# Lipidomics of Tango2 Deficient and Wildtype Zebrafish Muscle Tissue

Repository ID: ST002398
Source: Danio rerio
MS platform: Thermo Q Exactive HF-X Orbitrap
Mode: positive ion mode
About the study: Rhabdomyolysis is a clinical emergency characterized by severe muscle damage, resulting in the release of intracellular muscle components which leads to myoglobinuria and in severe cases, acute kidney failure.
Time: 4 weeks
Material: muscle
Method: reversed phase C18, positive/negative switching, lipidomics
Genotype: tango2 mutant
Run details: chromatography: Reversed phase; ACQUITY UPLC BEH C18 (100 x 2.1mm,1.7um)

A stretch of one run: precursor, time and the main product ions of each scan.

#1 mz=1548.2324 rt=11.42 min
760.6135[31]
184.0735[999]

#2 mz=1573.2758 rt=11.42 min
788.6166[33]
184.0735[999]
125.0001[33]

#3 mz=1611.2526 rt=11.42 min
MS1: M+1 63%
185.0772[63]
184.0736[999]
125.0001[35]

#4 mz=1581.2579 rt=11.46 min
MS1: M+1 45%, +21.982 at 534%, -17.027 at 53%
791.6312[30]
186.0780[81]
185.0771[179]
184.0736[999]
125.0001[37]

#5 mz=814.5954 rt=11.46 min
333.2793[32]
184.0736[999]
86.0970[53]

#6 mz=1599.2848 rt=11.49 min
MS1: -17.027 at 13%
184.0736[999]
125.0002[34]

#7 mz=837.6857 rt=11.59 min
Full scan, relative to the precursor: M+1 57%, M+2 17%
184.0735[999]
86.0970[69]

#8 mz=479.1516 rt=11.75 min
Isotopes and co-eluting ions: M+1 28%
479.1528[68]
97.0112[999]

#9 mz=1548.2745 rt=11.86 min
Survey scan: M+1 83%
774.6384[55]
184.0735[999]
125.0001[31]

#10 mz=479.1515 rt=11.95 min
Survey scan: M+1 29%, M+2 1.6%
479.1514[82]
97.0111[999]

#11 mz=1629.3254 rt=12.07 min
185.0771[34]
184.0736[999]
125.0002[44]

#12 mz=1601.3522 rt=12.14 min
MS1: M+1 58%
185.0771[52]
184.0736[999]
125.0002[37]

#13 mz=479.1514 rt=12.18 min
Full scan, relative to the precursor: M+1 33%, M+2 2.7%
479.1518[82]
215.5553[31]
97.0112[999]

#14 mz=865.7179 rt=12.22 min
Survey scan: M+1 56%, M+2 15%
214.9566[38]
184.0736[999]
86.0970[60]

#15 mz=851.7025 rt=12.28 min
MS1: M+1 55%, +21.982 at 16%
851.7019[38]
184.0736[999]
86.0970[64]

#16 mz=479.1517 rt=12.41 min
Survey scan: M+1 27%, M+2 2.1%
479.1519[81]
97.0112[999]

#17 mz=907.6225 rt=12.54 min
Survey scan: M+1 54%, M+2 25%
289.2166[36]
185.0768[88]
184.0737[999]
124.9999[36]
95.0860[31]
86.0971[76]

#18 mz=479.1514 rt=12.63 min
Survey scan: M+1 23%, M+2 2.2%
479.1518[82]
97.0112[999]

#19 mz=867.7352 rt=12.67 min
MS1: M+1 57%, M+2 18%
867.7308[112]
184.0735[999]
146.9819[36]
125.0000[34]
86.0970[82]

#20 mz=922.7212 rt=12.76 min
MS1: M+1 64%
185.0773[38]
184.0735[999]
86.0970[64]

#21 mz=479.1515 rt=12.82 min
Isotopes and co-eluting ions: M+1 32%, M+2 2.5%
479.1525[77]
97.0112[999]

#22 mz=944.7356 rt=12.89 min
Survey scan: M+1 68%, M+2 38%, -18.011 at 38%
668.4710[31]
666.4539[40]
642.4631[31]
301.6819[32]
184.0739[44]
81.0707[38]
74.0972[30]
74.0608[999]
67.0550[33]

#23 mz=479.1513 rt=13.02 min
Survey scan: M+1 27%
479.1516[76]
97.0112[999]

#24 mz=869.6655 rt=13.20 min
869.6644[205]
593.4506[38]
591.4415[31]
184.0736[999]
86.0971[66]

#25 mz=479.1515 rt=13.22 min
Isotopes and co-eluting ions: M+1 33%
479.1517[77]
97.0112[999]

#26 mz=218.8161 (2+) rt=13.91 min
201.1645[279]
159.1169[351]
145.1018[318]
135.1169[483]
121.1017[999]
107.0862[613]
95.0859[299]
93.0704[493]
81.0705[309]
79.0548[275]

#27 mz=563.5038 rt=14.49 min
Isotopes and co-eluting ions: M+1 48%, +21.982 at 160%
563.5026[999]
109.1017[454]
97.1017[378]
95.0861[906]
83.0861[584]
81.0705[681]
71.0862[561]
69.0706[577]
67.0550[354]
57.0706[685]

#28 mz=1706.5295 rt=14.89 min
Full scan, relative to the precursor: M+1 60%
604.5395[204]
603.5341[298]
602.5244[332]
601.5194[831]
578.5235[277]
577.5200[672]
576.5074[504]
575.5040[999]
550.4948[208]
549.4882[531]

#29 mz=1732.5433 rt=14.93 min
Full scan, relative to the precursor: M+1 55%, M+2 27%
604.5382[160]
603.5354[317]
602.5237[495]
601.5204[982]
578.5242[327]
577.5203[705]
576.5079[504]
575.5041[999]
551.5048[193]
121.1016[171]

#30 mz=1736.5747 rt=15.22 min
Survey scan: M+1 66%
605.5532[44]
604.5390[345]
603.5356[634]
578.5229[494]
577.5197[999]
575.5035[37]
551.5035[49]
265.2527[83]
135.1168[47]
121.1015[43]

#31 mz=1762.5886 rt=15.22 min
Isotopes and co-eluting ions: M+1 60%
605.5458[34]
604.5393[504]
603.5356[999]
578.5229[225]
577.5200[487]
265.2525[110]
247.2427[44]
149.1329[35]
135.1171[59]
121.1014[68]

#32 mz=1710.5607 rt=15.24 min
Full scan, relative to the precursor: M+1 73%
604.5387[140]
603.5359[273]
578.5234[497]
577.5198[999]
552.5068[120]
551.5045[254]
265.2531[84]
239.2368[66]
135.1171[58]
121.1016[56]

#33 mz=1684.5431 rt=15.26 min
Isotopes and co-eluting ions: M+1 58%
603.5359[65]
579.5336[35]
578.5232[500]
577.5198[999]
552.5077[279]
551.5042[621]
549.4871[63]
265.2529[55]
239.2373[82]
123.1170[53]

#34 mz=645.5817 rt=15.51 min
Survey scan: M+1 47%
645.5807[999]
109.1017[424]
97.1017[341]
95.0861[735]
83.0862[454]
81.0705[688]
71.0862[339]
69.0706[350]
67.0549[458]
57.0706[435]

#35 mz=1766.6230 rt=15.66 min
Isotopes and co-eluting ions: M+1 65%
631.5684[100]
606.5546[506]
605.5511[999]
604.5385[184]
603.5363[366]
580.5392[141]
579.5353[324]
578.5244[188]
577.5197[450]
265.2532[100]

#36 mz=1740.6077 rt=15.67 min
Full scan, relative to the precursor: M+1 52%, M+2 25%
606.5545[516]
605.5511[999]
603.5370[75]
580.5388[446]
579.5356[915]
578.5231[448]
577.5197[923]
551.5037[117]
265.2528[92]
123.1170[85]

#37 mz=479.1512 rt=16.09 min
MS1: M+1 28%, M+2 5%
479.1520[77]
97.0112[999]

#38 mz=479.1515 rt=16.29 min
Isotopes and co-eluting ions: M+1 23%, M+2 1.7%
479.1523[82]
97.0113[999]

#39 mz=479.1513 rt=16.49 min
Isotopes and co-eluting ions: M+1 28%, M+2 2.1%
479.1523[73]
97.0112[999]

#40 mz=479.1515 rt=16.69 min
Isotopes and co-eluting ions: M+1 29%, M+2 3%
479.1516[74]
97.0112[999]

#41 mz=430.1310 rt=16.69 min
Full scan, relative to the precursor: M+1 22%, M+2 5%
430.1313[61]
97.0112[999]

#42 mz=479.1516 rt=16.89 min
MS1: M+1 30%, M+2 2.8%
479.1517[73]
97.0112[999]

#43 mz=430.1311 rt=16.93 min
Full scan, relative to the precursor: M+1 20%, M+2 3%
430.1315[61]
97.0111[999]

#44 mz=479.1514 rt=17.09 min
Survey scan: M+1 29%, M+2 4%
479.1514[75]
97.0112[999]

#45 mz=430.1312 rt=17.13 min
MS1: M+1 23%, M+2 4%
430.1315[55]
97.0112[999]

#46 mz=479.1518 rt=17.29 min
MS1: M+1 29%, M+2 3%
479.1517[72]
97.0112[999]

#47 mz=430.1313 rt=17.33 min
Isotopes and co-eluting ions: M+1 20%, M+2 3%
430.1317[59]
97.0112[999]

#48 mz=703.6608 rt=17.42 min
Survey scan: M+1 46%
703.6570[999]
109.1017[363]
97.1017[456]
95.0861[602]
85.1018[337]
83.0861[508]
81.0705[477]
71.0863[455]
69.0706[392]
57.0706[654]

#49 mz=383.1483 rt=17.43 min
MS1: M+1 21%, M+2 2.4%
383.1482[999]
363.1420[138]
343.1357[285]
327.0777[24]
210.0898[9]
81.0704[17]
57.0707[11]

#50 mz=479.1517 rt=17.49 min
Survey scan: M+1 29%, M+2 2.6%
479.1517[81]
97.0112[999]

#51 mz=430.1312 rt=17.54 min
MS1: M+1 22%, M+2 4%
430.1312[56]
97.0111[999]

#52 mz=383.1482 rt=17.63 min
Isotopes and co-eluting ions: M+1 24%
383.1482[999]
363.1420[132]
343.1356[285]
327.0794[17]
214.9649[37]
210.0907[11]
81.0704[14]

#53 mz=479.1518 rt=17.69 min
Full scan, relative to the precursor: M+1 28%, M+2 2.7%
479.1508[77]
97.0112[999]

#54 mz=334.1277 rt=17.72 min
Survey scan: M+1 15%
334.1277[392]
314.1214[776]
294.1152[999]
274.1093[34]

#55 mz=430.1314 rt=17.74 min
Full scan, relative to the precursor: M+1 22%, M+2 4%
430.1314[60]
97.0112[999]

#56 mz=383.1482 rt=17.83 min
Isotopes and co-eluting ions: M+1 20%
383.1480[999]
363.1418[148]
343.1354[294]
218.7601[13]
210.0909[13]
81.0706[17]

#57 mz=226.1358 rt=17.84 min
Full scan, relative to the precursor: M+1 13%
226.1356[999]
208.1244[9]
151.0886[8]
94.0655[5]

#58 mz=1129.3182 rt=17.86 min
360.0300[335]
359.0289[841]
355.0703[758]
300.0626[327]
299.0620[999]
285.0099[399]
239.0953[936]
225.0432[558]
167.0557[546]
91.0580[430]

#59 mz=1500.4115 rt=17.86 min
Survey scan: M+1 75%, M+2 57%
359.0295[545]
355.0698[546]
300.0630[229]
299.0622[999]
285.0104[268]
239.0951[927]
225.0435[695]
221.0842[252]
167.0556[545]
149.0449[280]

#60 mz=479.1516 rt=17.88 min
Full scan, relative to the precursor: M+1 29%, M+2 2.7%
479.1523[79]
97.0112[999]
